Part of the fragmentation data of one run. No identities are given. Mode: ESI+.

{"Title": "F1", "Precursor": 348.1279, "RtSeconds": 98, "msms": [[185.0781, 999], [245.0586, 877], [125.9993, 552], [127.0069, 286], [119.0231, 247], [304.1356, 244], [183.0725, 233], [91.0250, 202], [217.0620, 162], [261.0541, 109], [246.0616, 97], [184.0767, 91], [186.0803, 89], [247.0550, 51], [141.9960, 45], [124.9911, 40], [187.0753, 36], [136.0371, 31], [218.0659, 29], [120.9863, 28], [227.0464, 27], [289.0546, 24], [157.0465, 23], [216.0556, 23], [170.0544, 22], [98.9857, 22]]}

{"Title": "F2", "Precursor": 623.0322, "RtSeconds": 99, "msms": [[623.0320, 999], [540.0032, 912], [477.9863, 306], [558.0146, 276], [475.9886, 162], [393.9635, 161], [455.9815, 150], [413.9699, 115], [331.9426, 97], [541.0051, 93], [415.9661, 91], [351.9512, 72], [457.9780, 57], [289.9297, 54]]}

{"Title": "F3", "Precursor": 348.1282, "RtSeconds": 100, "msms": [[185.0779, 999], [245.0581, 718], [125.9994, 494], [127.0068, 266], [119.0232, 246], [183.0721, 215], [304.1342, 190], [217.0625, 164], [91.0250, 152], [186.0810, 88], [246.0610, 78], [261.0544, 75], [184.0740, 58], [187.0746, 42], [247.0550, 31], [143.0050, 29], [157.0444, 29], [289.0511, 28], [136.0381, 28], [170.0531, 26], [98.9861, 25], [120.9854, 25], [120.0261, 24], [124.9925, 23], [216.0533, 23], [141.9942, 23], [227.0470, 22]]}

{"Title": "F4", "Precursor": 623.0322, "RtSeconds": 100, "msms": [[623.0310, 999], [540.0037, 788], [477.9843, 312], [558.0144, 243], [393.9625, 156], [475.9884, 146], [455.9832, 128], [413.9679, 111], [541.0080, 98], [415.9665, 93], [331.9431, 89], [351.9507, 60], [289.9325, 45], [291.9266, 39], [290.9144, 36]]}

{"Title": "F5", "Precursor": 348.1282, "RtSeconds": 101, "msms": [[185.0780, 999], [245.0584, 845], [125.9991, 499], [127.0066, 293], [304.1354, 267], [91.0257, 209], [119.0226, 206], [183.0712, 203], [217.0629, 198], [246.0627, 137], [261.0541, 87], [136.0371, 76], [184.0774, 74], [141.9982, 64], [247.0554, 54], [305.1373, 53], [186.0789, 51], [143.0045, 47], [127.9982, 47], [187.0768, 47], [289.0501, 34], [124.9914, 32], [157.0533, 29], [105.0068, 29], [120.0271, 25], [120.9842, 25], [170.0438, 25], [218.0607, 23]]}

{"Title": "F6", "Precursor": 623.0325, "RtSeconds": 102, "msms": [[623.0322, 999], [540.0036, 813], [477.9842, 306], [558.0135, 272], [475.9883, 189], [455.9832, 183], [393.9621, 141], [415.9648, 135], [413.9712, 124], [541.0071, 100], [331.9425, 83], [351.9504, 75], [457.9779, 60], [289.9304, 58]]}

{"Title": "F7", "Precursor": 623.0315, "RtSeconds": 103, "msms": [[623.0316, 999], [540.0034, 807], [477.9858, 304], [558.0137, 289], [475.9887, 198], [393.9629, 166], [455.9808, 149], [415.9654, 133], [413.9693, 108], [331.9443, 90], [541.0041, 77], [289.9301, 62], [457.9788, 61], [351.9490, 57], [353.9474, 46], [287.9332, 43], [125.9662, 43], [333.9402, 42], [269.9223, 41], [290.9139, 36]]}

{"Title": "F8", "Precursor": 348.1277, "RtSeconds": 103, "msms": [[185.0782, 999], [245.0579, 888], [125.9996, 560], [119.0229, 298], [304.1346, 244], [127.0074, 168], [183.0708, 167], [217.0624, 163], [261.0553, 157], [91.0245, 110], [136.0378, 91], [184.0742, 84], [246.0646, 83], [186.0808, 74], [170.0498, 52], [305.1379, 47], [120.0281, 41], [218.0627, 40], [227.0456, 40], [187.0789, 39], [211.0686, 34], [239.0677, 30], [247.0539, 30], [197.0281, 28], [168.0458, 28], [325.0240, 27]]}

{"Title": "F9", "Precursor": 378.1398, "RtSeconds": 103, "msms": [[185.0777, 999], [149.0370, 142], [125.9977, 126], [275.0703, 102], [186.0810, 91], [121.0376, 89], [187.0730, 64], [319.1777, 54], [98.9841, 49], [215.0464, 49], [276.0699, 40], [200.1078, 32], [334.1452, 28], [238.0522, 20]]}

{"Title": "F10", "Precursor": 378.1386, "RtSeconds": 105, "msms": [[185.0780, 999], [126.0006, 243], [186.0789, 165], [275.0714, 138], [149.0368, 127], [200.1086, 102], [319.1828, 97], [334.1458, 80], [121.0412, 72], [136.0538, 65], [215.0462, 54], [150.0402, 42], [86.0655, 35], [201.1133, 33], [257.0685, 33], [127.0052, 33], [98.9874, 32], [200.9829, 29], [314.1906, 29], [277.1301, 28], [148.9863, 28], [320.1823, 28], [275.0069, 27], [243.1373, 25]]}

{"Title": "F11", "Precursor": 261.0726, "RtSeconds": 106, "msms": [[170.0388, 999], [188.0507, 339], [142.0414, 185], [171.0421, 114], [145.0529, 60], [115.0271, 38], [118.0387, 35], [189.0555, 28], [143.0451, 25]]}

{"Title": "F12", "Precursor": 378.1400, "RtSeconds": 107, "msms": [[185.0781, 999], [125.9998, 170], [149.0355, 151], [121.0397, 147], [319.1719, 126], [275.0699, 68], [200.1100, 60], [334.1458, 54], [136.0493, 43], [144.0568, 39], [320.1892, 39], [186.0836, 38], [188.0502, 38], [196.0376, 38], [262.1160, 38], [232.9481, 37], [337.2035, 35]]}

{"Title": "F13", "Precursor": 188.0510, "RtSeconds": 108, "msms": [[115.0272, 999], [142.0408, 873], [170.0378, 793], [140.0262, 279], [116.0242, 266], [84.9980, 127], [171.0438, 122], [121.0377, 112], [141.0313, 111], [91.0240, 102], [143.0434, 72], [128.9378, 64], [160.0548, 63], [93.0396, 58], [127.0067, 54], [122.0337, 50], [100.9028, 49]]}

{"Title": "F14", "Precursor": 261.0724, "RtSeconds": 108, "msms": [[170.0384, 999], [188.0502, 251], [142.0415, 179], [171.0435, 90], [145.0516, 45], [115.0270, 31], [143.0447, 27], [189.0552, 23]]}

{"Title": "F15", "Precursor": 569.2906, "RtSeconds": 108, "msms": [[323.1875, 999], [353.1953, 501], [209.0605, 221], [371.2086, 158], [178.1028, 155], [515.2604, 151], [354.1996, 131], [324.1887, 117], [164.0856, 110], [210.0943, 104], [268.1369, 102], [319.1687, 101], [335.1855, 70], [212.1112, 65], [194.1000, 64], [230.1237, 52], [211.0974, 51], [372.2147, 46], [210.0678, 41]]}

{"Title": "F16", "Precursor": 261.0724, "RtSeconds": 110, "msms": [[170.0388, 999], [188.0507, 279], [142.0408, 183], [171.0420, 109], [145.0526, 61], [189.0536, 37], [160.0527, 31], [118.0386, 29], [143.0459, 21]]}

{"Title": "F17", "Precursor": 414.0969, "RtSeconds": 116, "msms": [[361.0995, 999], [185.0780, 784], [302.0240, 609], [332.0631, 593], [127.0083, 385], [334.1113, 358], [265.0219, 258], [348.1119, 245], [186.0835, 244], [274.0239, 234], [125.9984, 208], [333.1010, 207], [362.1046, 191], [370.1054, 161], [289.0270, 135], [319.0661, 131], [341.0663, 123], [246.0343, 117], [273.0142, 115], [124.9904, 113], [290.0703, 108], [301.0179, 98], [288.0314, 96], [86.0687, 88], [260.0259, 87], [304.0665, 84], [290.0349, 82], [187.0773, 80]]}

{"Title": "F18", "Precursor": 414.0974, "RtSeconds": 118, "msms": [[185.0782, 999], [361.0989, 812], [302.0223, 637], [332.0631, 539], [127.0075, 457], [348.1100, 377], [265.0194, 302], [333.1021, 291], [125.9996, 256], [274.0268, 251], [289.0331, 221], [301.0165, 204], [303.0224, 189], [362.0992, 183], [334.1094, 175], [275.0330, 171], [186.0844, 166], [246.0308, 166], [370.1044, 166], [124.9910, 163], [319.0699, 152], [273.0172, 120], [305.1035, 78], [247.0394, 76], [341.0720, 73], [266.0264, 72], [333.0669, 71], [276.0645, 65]]}

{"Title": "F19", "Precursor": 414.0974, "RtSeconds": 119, "msms": [[185.0777, 999], [361.0995, 851], [302.0238, 740], [332.0636, 465], [127.0058, 280], [265.0215, 263], [348.1085, 246], [274.0268, 242], [370.1062, 215], [246.0318, 211], [333.1035, 191], [186.0828, 182], [275.0342, 164], [301.0169, 160], [289.0323, 148], [125.9982, 144], [276.0728, 133], [124.9919, 132], [334.1143, 128], [395.0617, 110], [319.0716, 109], [304.0668, 107], [273.0190, 103], [303.0246, 96], [362.1035, 84], [305.1081, 79], [310.0206, 78], [266.0221, 75]]}

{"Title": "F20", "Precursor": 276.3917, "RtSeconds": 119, "msms": [[185.0783, 999], [125.9985, 544], [170.0531, 275], [213.0557, 268], [127.0079, 229], [241.0322, 222], [186.0834, 195], [269.0311, 159], [156.0569, 152], [149.0010, 151], [124.9920, 133], [121.0040, 112], [274.0303, 106], [242.0496, 100], [247.0365, 98], [245.0206, 96], [98.9860, 89], [265.0161, 82], [150.0071, 82], [273.0192, 78], [248.0398, 73], [154.1106, 72], [268.0235, 72], [95.0283, 63], [187.0740, 58], [176.9982, 56], [262.0246, 56], [137.0013, 55]]}

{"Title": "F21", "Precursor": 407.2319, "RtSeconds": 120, "msms": [[230.1225, 999], [323.1854, 704], [371.2090, 400], [212.1103, 396], [164.0862, 294], [324.1894, 206], [196.1132, 205], [353.1951, 142], [231.1262, 125], [194.0980, 114], [96.0165, 110], [86.0658, 104], [200.1113, 103], [210.0939, 95], [389.2208, 82], [245.1702, 81], [325.1989, 76], [372.2084, 61], [240.1077, 60], [168.0813, 59], [326.2031, 54], [277.1747, 52], [170.0951, 47], [156.0450, 47], [197.1219, 45], [128.0824, 44], [337.1943, 44], [162.0663, 43]]}

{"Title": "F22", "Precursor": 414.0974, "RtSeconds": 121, "msms": [[185.0784, 999], [361.0993, 800], [302.0229, 709], [332.0628, 409], [127.0070, 326], [125.9993, 275], [301.0157, 272], [265.0221, 270], [348.1096, 248], [274.0262, 240], [370.1039, 200], [186.0833, 184], [304.0664, 179], [275.0343, 178], [334.1102, 168], [333.1032, 141], [289.0321, 139], [124.9915, 132], [246.0316, 98], [319.0714, 95], [305.1082, 91], [395.0586, 90], [273.0179, 86], [260.0297, 82], [285.0192, 71], [362.0986, 70], [303.0271, 69], [335.1130, 66]]}

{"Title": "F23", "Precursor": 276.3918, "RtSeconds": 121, "msms": [[185.0776, 999], [125.9995, 619], [127.0062, 258], [241.0371, 223], [170.0535, 222], [213.0557, 192], [149.0004, 188], [269.0363, 152], [247.0389, 137], [124.9911, 128], [186.0813, 118], [265.0228, 102], [245.0227, 94], [273.0205, 84], [121.0024, 80], [154.1097, 78], [246.0332, 78], [270.0341, 74], [95.0309, 64], [157.0454, 62], [274.0205, 59], [156.0581, 59], [242.0442, 56], [117.0446, 52], [268.0141, 51], [98.9830, 50], [176.9950, 50], [128.0124, 46]]}

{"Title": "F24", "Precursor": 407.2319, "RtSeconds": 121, "msms": [[323.1845, 999], [230.1213, 744], [164.0849, 583], [212.1110, 334], [371.2089, 233], [353.1967, 231], [324.1862, 134], [196.1141, 131], [210.0950, 121], [245.1700, 120], [165.0863, 119], [194.1002, 117], [86.0667, 112], [258.1175, 101], [389.2223, 69], [168.0788, 65], [372.2161, 65], [277.1772, 61], [126.0276, 60], [276.1293, 48], [231.1237, 47], [126.0000, 42], [200.1110, 40], [307.1930, 40], [152.0857, 39], [354.2011, 39], [337.1980, 39], [97.0005, 38]]}

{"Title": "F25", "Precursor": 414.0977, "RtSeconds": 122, "msms": [[361.1009, 999], [185.0786, 986], [302.0233, 776], [332.0612, 546], [127.0070, 444], [301.0144, 314], [265.0197, 313], [125.9991, 311], [275.0338, 279], [274.0266, 254], [246.0296, 219], [186.0811, 205], [333.1042, 193], [370.1032, 177], [348.1122, 165], [124.9911, 163], [362.1007, 156], [334.1109, 143], [319.0726, 142], [289.0308, 124], [305.1119, 124], [303.0241, 120], [247.0365, 96], [360.0975, 89], [260.0276, 85], [273.0158, 83], [266.0240, 81], [393.0460, 80]]}

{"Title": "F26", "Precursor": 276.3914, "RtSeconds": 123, "msms": [[185.0781, 999], [125.9995, 519], [127.0059, 374], [148.9997, 350], [241.0323, 337], [170.0529, 323], [241.0511, 270], [213.0554, 234], [124.9914, 149], [274.0284, 144], [265.0179, 138], [186.0836, 136], [273.0093, 127], [150.0072, 122], [214.0571, 118], [156.0572, 114], [167.0361, 113], [269.0357, 111], [121.0014, 110], [247.0387, 96], [213.0365, 89], [268.0222, 88], [246.0292, 82], [245.0197, 81], [244.0180, 80], [157.0471, 76], [255.0469, 75], [242.0560, 70]]}

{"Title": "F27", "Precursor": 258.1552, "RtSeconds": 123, "msms": [[84.9991, 999], [258.1563, 230], [199.0775, 123], [140.0468, 73], [144.0761, 64], [170.0373, 64], [123.0638, 60], [171.0413, 60], [127.0060, 56], [130.9774, 56], [186.0835, 51], [96.0168, 49]]}

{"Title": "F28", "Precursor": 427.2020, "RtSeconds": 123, "msms": [[216.1064, 999], [343.1547, 944], [150.0681, 477], [327.1275, 388], [180.0788, 360], [198.0937, 294], [309.1150, 224], [391.1750, 216], [127.0103, 200], [373.1690, 195], [244.0808, 176], [182.0945, 140], [154.0633, 137], [217.1102, 137], [198.0715, 132], [386.2029, 114], [345.1663, 108], [392.1772, 102], [185.0755, 93], [151.0722, 92], [410.1972, 82], [166.0617, 81], [199.0981, 81], [297.1515, 81], [140.0464, 80], [116.0439, 73], [344.1589, 70], [374.1713, 70]]}

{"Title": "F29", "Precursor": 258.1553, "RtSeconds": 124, "msms": [[84.9981, 999], [258.1553, 174], [199.0761, 131], [140.0450, 110], [144.0789, 82], [171.0412, 64], [186.0870, 61], [69.0374, 56], [167.0523, 56], [195.0496, 47], [147.0261, 44], [86.0034, 43], [86.0661, 39], [182.0565, 39]]}

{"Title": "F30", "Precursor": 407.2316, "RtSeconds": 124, "msms": [[323.1842, 999], [230.1210, 634], [164.0867, 386], [371.2067, 338], [324.1900, 212], [210.0960, 194], [212.1089, 193], [194.0999, 167], [389.2202, 113], [127.0080, 110], [196.1142, 98], [231.1245, 88], [353.1980, 88], [165.0857, 83], [277.1781, 80], [305.0439, 73], [168.0771, 72], [126.0307, 69], [156.0441, 69], [200.1112, 65], [248.1294, 64], [86.0669, 61], [213.1100, 59], [255.0027, 58], [185.0778, 56], [98.0691, 50], [178.1018, 49], [258.1205, 48]]}

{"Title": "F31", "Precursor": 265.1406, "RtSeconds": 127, "msms": [[120.0547, 999], [72.0495, 294], [166.0656, 158], [131.0616, 107], [119.0591, 80], [187.1291, 77], [116.0443, 74], [123.0943, 74], [216.9831, 68], [161.1109, 68], [159.0950, 66], [188.9897, 63], [98.9498, 59], [95.0208, 58], [121.0741, 58], [121.0583, 57], [149.0394, 55], [125.9997, 52], [173.1071, 51], [205.1386, 48], [164.0821, 47], [130.9770, 47], [104.0260, 44], [170.0535, 43], [137.0342, 43], [233.1393, 43], [87.0166, 42], [81.0050, 41]]}

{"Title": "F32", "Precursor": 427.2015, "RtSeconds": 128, "msms": [[343.1554, 999], [216.1066, 714], [150.0688, 403], [327.1246, 359], [309.1156, 289], [198.0935, 230], [391.1819, 199], [180.0799, 193], [373.1678, 165], [265.1330, 120], [344.1544, 110], [182.0954, 104], [292.1007, 97], [127.0090, 95], [217.1090, 94], [297.1425, 90], [244.0811, 89], [185.0733, 84], [183.1000, 81], [293.1158, 77], [178.0657, 72], [386.2075, 71], [166.0656, 71], [140.0445, 67], [291.0954, 67], [151.0693, 66], [353.1201, 65], [248.0793, 60]]}

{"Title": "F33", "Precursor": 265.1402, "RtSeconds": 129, "msms": [[120.0545, 999], [72.0492, 635], [166.0643, 200], [188.9910, 169], [216.9889, 169], [84.9992, 119], [121.0597, 77], [103.0267, 67], [95.0575, 66], [105.0410, 62], [105.0038, 62], [234.9999, 58], [145.0777, 55], [127.0064, 55], [207.0451, 53], [148.0165, 48], [144.0797, 44], [131.0596, 40], [81.0385, 38], [185.1197, 32], [205.1356, 32], [147.0927, 32], [173.0760, 32], [123.0892, 31], [91.0250, 28], [95.0203, 28], [149.0427, 28], [217.9940, 28]]}

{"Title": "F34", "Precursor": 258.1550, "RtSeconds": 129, "msms": [[84.9981, 999], [258.1562, 136], [144.0792, 111], [199.0779, 80], [86.0019, 68], [84.0497, 54], [127.0065, 49], [140.0471, 46], [188.0488, 45], [171.0391, 29], [105.0411, 29], [115.0488, 29], [175.0953, 29], [131.0644, 26], [177.0716, 25], [164.9588, 25], [163.0514, 23]]}

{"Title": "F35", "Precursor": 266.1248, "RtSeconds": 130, "msms": [[84.9986, 999], [105.0055, 327], [120.0546, 169], [207.0468, 137], [144.0781, 128], [72.0493, 123], [266.1232, 88], [216.9890, 67], [188.9922, 56], [106.0102, 43], [166.0641, 39], [123.0182, 37], [136.0378, 35], [121.0590, 35], [235.0015, 29], [148.0153, 28], [86.0023, 26], [119.0596, 21], [145.0815, 21], [84.0503, 21], [205.1445, 20]]}

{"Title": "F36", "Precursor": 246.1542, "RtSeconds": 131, "msms": [[99.0155, 999], [84.9984, 634], [144.0768, 113], [246.1572, 88], [129.0527, 86], [119.0592, 76], [81.0395, 61], [187.0745, 59], [145.0775, 56], [156.9934, 54], [86.0031, 53], [203.1223, 50], [84.0485, 47], [95.0565, 46]]}

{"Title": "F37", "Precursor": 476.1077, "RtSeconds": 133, "msms": [[414.1047, 999], [185.0773, 713], [271.0402, 661], [192.9874, 653], [355.0300, 533], [358.1118, 499], [330.1162, 348], [415.1034, 287], [210.9996, 258], [359.1201, 152], [272.0429, 144], [299.0349, 138], [432.1139, 137], [386.1064, 133], [331.1193, 133], [127.0082, 132], [186.0847, 126], [302.1174, 118], [356.0312, 110], [252.0631, 93], [416.1019, 87], [124.9915, 81], [125.9993, 75], [388.1238, 68], [371.0240, 66], [243.0446, 65], [145.0054, 63], [327.0345, 63]]}

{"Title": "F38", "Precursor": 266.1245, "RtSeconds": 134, "msms": [[84.9984, 999], [105.0060, 268], [207.0465, 102], [144.0783, 86], [266.1239, 56], [123.0183, 40], [86.0021, 39], [77.0074, 20]]}

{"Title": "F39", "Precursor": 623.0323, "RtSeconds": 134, "msms": [[623.0311, 999], [540.0027, 836], [477.9837, 278], [558.0134, 269], [475.9889, 173], [393.9629, 149], [455.9803, 130], [415.9658, 99], [413.9697, 91], [541.0049, 76], [331.9441, 74], [351.9510, 71], [289.9287, 53], [125.9668, 44], [353.9453, 42]]}

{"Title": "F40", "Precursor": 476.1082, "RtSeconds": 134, "msms": [[271.0403, 999], [414.1050, 908], [185.0770, 690], [192.9874, 678], [358.1119, 636], [355.0296, 477], [330.1157, 431], [415.1065, 379], [210.9985, 373], [272.0399, 240], [124.9930, 230], [186.0838, 220], [359.1193, 184], [331.1180, 163], [127.0072, 154], [252.0654, 152], [299.0340, 151], [386.1093, 135], [432.1143, 133], [193.9914, 107], [273.0405, 107], [125.9978, 103], [371.0244, 103], [243.0418, 101], [356.0343, 94], [371.1529, 94], [145.0014, 92], [173.1050, 90]]}

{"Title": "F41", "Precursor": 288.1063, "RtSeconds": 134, "msms": [[156.0585, 999], [183.0692, 594], [229.0801, 341], [168.0573, 325], [127.0073, 211], [185.0815, 197], [184.0724, 156], [186.0858, 111], [230.0816, 106], [169.0587, 89], [157.0595, 82], [125.9976, 80], [144.0569, 80], [129.0463, 77], [116.0415, 73], [102.0263, 72], [177.0638, 70], [86.0673, 61], [178.0106, 56], [143.0950, 55], [199.0587, 55], [132.0573, 54], [166.0763, 53], [245.0443, 52], [128.0477, 51], [180.0639, 48], [103.0250, 48], [84.0493, 44]]}

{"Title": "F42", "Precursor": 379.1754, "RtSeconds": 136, "msms": [[112.0599, 999], [70.0330, 801], [136.0376, 414], [185.0784, 97], [188.0734, 83], [127.0049, 64], [186.0856, 52], [347.1574, 50], [268.0898, 50], [379.1780, 47], [143.0936, 45], [95.0309, 44], [86.0663, 39], [226.0325, 38], [71.0360, 38], [184.0719, 35], [173.1078, 34], [319.1814, 32], [273.1065, 31], [270.1060, 30], [330.8417, 30], [148.9899, 30], [231.0820, 30], [150.0298, 30], [266.1034, 29], [113.0590, 29], [115.0608, 27], [84.0109, 27]]}

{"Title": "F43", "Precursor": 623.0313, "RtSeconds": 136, "msms": [[623.0314, 999], [540.0039, 861], [558.0164, 288], [477.9846, 282], [475.9881, 172], [393.9625, 159], [455.9829, 155], [415.9648, 104], [331.9428, 101], [413.9700, 87], [541.0060, 72], [351.9502, 64], [289.9295, 57], [395.9597, 42], [457.9802, 40]]}

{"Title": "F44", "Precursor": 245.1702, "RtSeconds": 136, "msms": [[86.0667, 999], [84.9984, 352], [99.0156, 116], [243.0900, 88], [170.0754, 76], [185.0446, 76], [125.9964, 76], [145.0783, 69], [105.0423, 67], [185.0773, 63], [187.0572, 63], [127.0068, 60], [156.0739, 59], [136.0383, 56], [106.0474, 55], [109.0413, 55], [132.0783, 55], [131.0598, 55], [225.0778, 52], [119.0578, 49], [109.0723, 49], [129.0503, 47], [147.0603, 47], [86.0023, 46], [167.9720, 44], [124.0613, 41], [162.1243, 41], [230.0703, 40]]}

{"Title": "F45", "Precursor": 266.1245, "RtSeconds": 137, "msms": [[84.9986, 999], [105.0059, 281], [144.0780, 109], [207.0459, 72], [123.0183, 59], [86.0015, 44], [84.0496, 41], [127.0047, 27]]}

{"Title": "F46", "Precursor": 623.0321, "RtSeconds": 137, "msms": [[623.0325, 999], [540.0041, 932], [477.9850, 322], [558.0159, 253], [475.9895, 171], [455.9817, 166], [393.9645, 164], [413.9705, 111], [415.9663, 102], [541.0071, 85], [331.9437, 72], [351.9491, 58], [457.9803, 49]]}

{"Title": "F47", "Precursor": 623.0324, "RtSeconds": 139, "msms": [[623.0321, 999], [540.0026, 825], [477.9854, 308], [558.0141, 291], [475.9890, 198], [393.9639, 186], [455.9806, 171], [413.9697, 116], [331.9437, 97], [415.9666, 95], [541.0083, 84], [351.9508, 59], [289.9305, 55], [457.9798, 48], [353.9442, 41], [395.9602, 38], [373.9562, 38], [291.9268, 37]]}

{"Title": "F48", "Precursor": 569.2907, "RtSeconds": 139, "msms": [[323.1855, 999], [353.1987, 515], [324.1878, 203], [515.2585, 166], [371.2105, 157], [164.0860, 137], [354.2006, 135], [210.0947, 127], [230.1224, 101], [178.1020, 96], [335.1855, 95], [389.2181, 83], [194.0985, 74], [212.1093, 65], [516.2558, 52], [86.0667, 44], [277.1763, 40], [325.1946, 38], [372.2101, 37], [165.0891, 34], [145.0239, 33], [258.1166, 31], [255.1539, 28], [533.2668, 25], [200.1105, 25], [307.1922, 24], [185.0752, 23], [295.1740, 22]]}

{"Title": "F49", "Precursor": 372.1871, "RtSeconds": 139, "msms": [[127.0077, 999], [269.1172, 899], [251.1056, 707], [328.1955, 680], [145.0198, 260], [129.0778, 123], [252.1076, 120], [128.0105, 93], [86.0658, 86], [270.1232, 84], [185.0771, 83], [329.1993, 76], [271.1294, 68], [330.2049, 61], [116.0432, 57], [110.0452, 53], [70.0315, 52], [159.0963, 52], [186.0799, 50], [223.1093, 49], [166.0661, 47], [173.0082, 46], [84.0523, 46], [111.0299, 43], [120.0549, 43], [129.0034, 41], [239.0697, 40], [125.9961, 39]]}

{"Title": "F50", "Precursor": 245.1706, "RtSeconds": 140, "msms": [[86.0669, 999], [84.9985, 190], [69.0373, 111], [187.0542, 87], [87.0715, 66], [127.0064, 64], [91.0243, 57], [243.0823, 51], [130.0404, 41], [154.0494, 36], [84.0547, 34], [132.0730, 31], [110.0412, 30], [145.0416, 30], [109.0373, 29], [84.0152, 29], [144.0782, 26], [173.0273, 26], [103.0255, 25], [105.0421, 24], [172.0916, 24], [129.0785, 24], [170.0389, 24], [104.0295, 23], [107.0223, 22], [215.0836, 21], [105.0193, 21], [149.0310, 20]]}

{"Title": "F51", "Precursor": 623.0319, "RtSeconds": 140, "msms": [[623.0314, 999], [540.0032, 786], [558.0147, 274], [477.9842, 272], [475.9884, 176], [393.9643, 175], [455.9826, 141], [413.9695, 110], [415.9656, 90], [351.9512, 75], [331.9449, 73], [541.0045, 66], [457.9790, 44], [289.9288, 38], [478.9870, 37]]}

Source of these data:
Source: Butyriboletus autumniregius
MS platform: impact HD
Extract: methanol
Setting: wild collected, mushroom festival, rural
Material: mushroom fruiting body tissue
Data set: Mount Pisgah Mushrooms 2019 Samples
Tags: Mushrooms, Mount Pisgah
